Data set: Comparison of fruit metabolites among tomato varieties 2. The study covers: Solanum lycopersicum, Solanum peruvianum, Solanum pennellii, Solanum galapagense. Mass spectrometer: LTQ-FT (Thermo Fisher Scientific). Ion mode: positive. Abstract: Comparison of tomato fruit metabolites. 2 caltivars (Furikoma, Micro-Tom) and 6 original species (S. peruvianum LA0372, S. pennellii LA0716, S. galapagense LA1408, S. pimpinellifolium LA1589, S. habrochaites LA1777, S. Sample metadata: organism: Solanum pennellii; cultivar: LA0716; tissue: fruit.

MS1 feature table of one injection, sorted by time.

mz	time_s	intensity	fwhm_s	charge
236.092	1119	3.8e4	9	-
276.181	1119	3.0e4	6	-
743.316	1119	2.6e4	9	-
357.119	1119	1.7e4	13	-
374.145	1119	1.3e4	16	-
271.096	1121	6.3e4	9	-
142.098	1123	6.8e4	11	-
1301.501	1123	4.1e4	11	-
705.169	1123	2.0e4	9	-
610.273	1123	2.0e4	8	-
376.046	1123	1.2e4	40	-
1139.316	1125	9.5e4	11	-
1139.191	1125	9.5e4	12	-
711.362	1125	8.7e4	9	1
276.181	1125	7.1e4	7	-
1302.073	1125	5.8e4	9	-
1301.786	1125	5.6e4	11	-
1301.930	1125	5.3e4	12	-
1138.939	1125	5.2e4	12	2
236.184	1125	4.3e4	25	-
1301.359	1125	4.1e4	11	1
249.206	1125	3.1e4	36	-
810.899	1125	2.1e4	19	-
469.355	1125	1.8e4	14	-
810.418	1127	1.8e5	21	2
1139.065	1127	8.7e4	9	-
1301.644	1127	6.7e4	11	-
1139.565	1127	5.8e4	12	-
377.042	1127	4.8e4	22	-
610.396	1127	3.8e4	9	-
1139.690	1127	3.6e4	11	-
1138.817	1127	2.8e4	11	-
611.288	1127	2.2e4	15	-
1301.876	1127	1.2e4	7	3
324.207	1127	1.2e4	48	-
609.293	1129	2.3e4	17	-
811.921	1129	1.9e4	19	-
332.153	1129	1.7e4	7	-
636.293	1130	6.9e4	12	1
1138.688	1130	1.7e4	12	-
540.613	1132	4.8e4	17	3
470.167	1133	6.7e4	6	-
142.098	1136	6.5e4	21	-
349.191	1138	1.0e5	8	-
810.397	1138	2.7e4	20	-
348.685	1139	1.3e5	12	-
609.301	1139	3.0e4	12	-
696.330	1140	1.3e5	6	-
376.042	1143	1.6e5	9	-
540.613	1150	4.6e4	20	-
536.228	1150	1.9e4	7	-
198.185	1150	1.8e4	18	-
810.920	1151	1.7e5	30	-
380.033	1151	9.8e4	45	1
1101.700	1151	2.8e4	21	-
592.385	1153	9.5e4	8	-
524.771	1153	9.3e4	7	-
142.098	1153	4.9e4	6	-
1048.537	1155	9.4e4	6	-
723.825	1155	5.0e4	6	2
610.274	1155	2.1e4	23	-
143.118	1155	1.4e4	26	-
195.088	1155	1.3e4	11	-
527.167	1156	1.8e5	9	1
533.776	1156	1.2e5	11	2
1066.547	1156	9.6e4	11	1
610.397	1156	8.5e4	11	1
527.159	1156	3.2e4	8	-
533.767	1156	2.4e4	6	-
207.159	1156	1.4e4	14	-
707.183	1158	5.2e4	11	1
540.948	1158	3.1e4	33	-
810.398	1158	2.9e4	25	-
811.922	1158	2.3e4	33	2
431.156	1158	1.5e4	9	-
818.916	1158	1.4e4	11	-
634.801	1159	9.2e4	6	2
812.446	1159	9.0e4	6	1
1102.704	1159	1.7e4	25	-
380.028	1159	1.4e4	34	-
304.249	1161	1.6e5	6	-
376.034	1161	5.1e4	23	-
377.042	1163	5.6e4	29	1
249.206	1163	3.4e4	27	-
266.233	1163	2.7e4	35	-
378.040	1163	2.6e4	31	-
810.418	1164	1.9e5	27	1
654.304	1164	1.7e5	9	1
420.218	1164	4.6e4	14	-
654.291	1164	2.9e4	7	-
810.900	1164	2.2e4	31	-
642.798	1166	1.2e5	9	2
829.441	1166	3.6e4	12	-
445.134	1168	6.4e4	7	-
609.271	1168	5.6e4	27	-
1284.587	1168	4.4e4	13	-
594.390	1170	1.2e5	9	-
562.271	1170	3.6e4	21	-
525.770	1171	1.6e5	9	-
534.294	1171	1.2e5	7	-
549.791	1171	1.2e5	7	-
641.792	1171	8.8e4	7	-
826.426	1171	8.7e4	7	-
325.114	1171	3.7e4	10	-
534.790	1173	1.6e5	8	2
902.518	1173	9.9e4	8	-
249.207	1173	3.6e4	8	-
636.297	1173	2.9e4	15	-
592.387	1175	1.4e5	8	-
142.098	1175	8.4e4	30	-
236.184	1175	4.1e4	21	-
235.184	1175	1.2e4	20	-
810.425	1179	1.6e5	30	-
533.261	1179	4.4e4	6	-
666.388	1179	4.3e4	19	-
339.110	1181	1.2e5	10	-
561.773	1181	8.2e4	14	-
295.103	1183	6.2e4	20	-
325.114	1183	5.1e4	14	-
142.098	1185	7.2e4	20	-
450.358	1185	4.3e4	10	-
295.105	1187	1.8e5	14	-
613.412	1187	1.8e5	9	-
613.402	1187	1.0e5	7	-
562.771	1187	3.7e4	26	-
432.352	1189	9.0e4	14	-
744.714	1194	1.5e5	8	-
726.721	1194	1.3e5	8	-
458.163	1194	1.3e5	12	-
594.389	1194	1.0e5	14	-
814.475	1196	1.5e5	6	-
555.774	1196	9.3e4	8	-
457.149	1196	8.7e4	16	-
457.166	1196	4.2e4	16	-
563.790	1202	1.0e5	10	-
444.752	1205	7.2e4	12	-
830.833	1205	5.5e4	5	-
432.342	1205	3.9e4	10	-
594.430	1205	3.9e4	9	-
1050.642	1205	3.4e4	9	1
444.746	1205	2.2e4	14	-
756.467	1207	1.9e5	7	1
918.523	1207	1.8e5	10	1
1221.349	1207	1.5e5	7	1
459.761	1207	1.3e5	7	-
1052.545	1207	9.9e4	9	-
432.348	1207	8.7e4	12	-
235.180	1207	6.8e4	14	-
526.264	1207	5.9e4	5	-
534.290	1207	5.1e4	5	-
1495.754	1207	4.0e4	14	-
526.772	1207	3.7e4	18	-
556.311	1207	2.9e4	12	-
701.019	1207	2.4e4	9	-
218.103	1208	5.3e4	9	-
1050.480	1208	4.3e4	10	1
611.122	1208	3.7e4	10	-
544.761	1208	3.5e4	10	-
142.098	1210	7.3e4	12	-
380.028	1212	1.6e4	18	-
309.155	1214	1.2e5	7	-
592.387	1215	1.1e5	7	-
1048.541	1215	9.0e4	7	1
524.773	1215	8.7e4	7	-
369.119	1215	4.7e4	9	-
249.206	1215	2.9e4	21	-
235.183	1215	2.2e4	16	-
1101.708	1217	2.9e4	11	1
294.265	1217	2.0e4	5	-
579.410	1219	5.2e4	7	-
811.425	1221	5.5e4	25	-
540.785	1223	2.4e4	9	-
198.186	1223	1.6e4	14	-
143.118	1223	1.6e4	14	-
562.290	1224	8.1e4	7	2
553.764	1226	7.6e4	9	2
487.169	1228	2.3e4	15	-
526.783	1230	1.9e5	11	-
561.772	1230	9.4e4	17	-
888.508	1232	5.0e4	9	-
902.527	1233	1.4e5	9	-
1050.512	1233	9.6e4	7	-
594.389	1233	8.4e4	7	-
720.716	1233	7.6e4	9	-
517.770	1235	8.6e4	9	-
1081.086	1237	1.8e5	9	-
325.115	1237	7.1e4	11	-
814.475	1239	1.8e5	7	-
378.039	1239	1.7e5	7	-
739.354	1239	1.6e5	8	-
473.754	1239	8.4e4	15	-
562.769	1239	4.5e4	23	-
1120.545	1241	1.3e5	7	-
636.395	1241	9.0e4	7	-
556.306	1241	8.6e4	11	-
489.773	1241	7.9e4	7	-
563.787	1241	7.5e4	19	-
457.167	1241	6.0e4	11	-
652.380	1241	5.5e4	17	-
546.789	1243	1.3e5	6	-
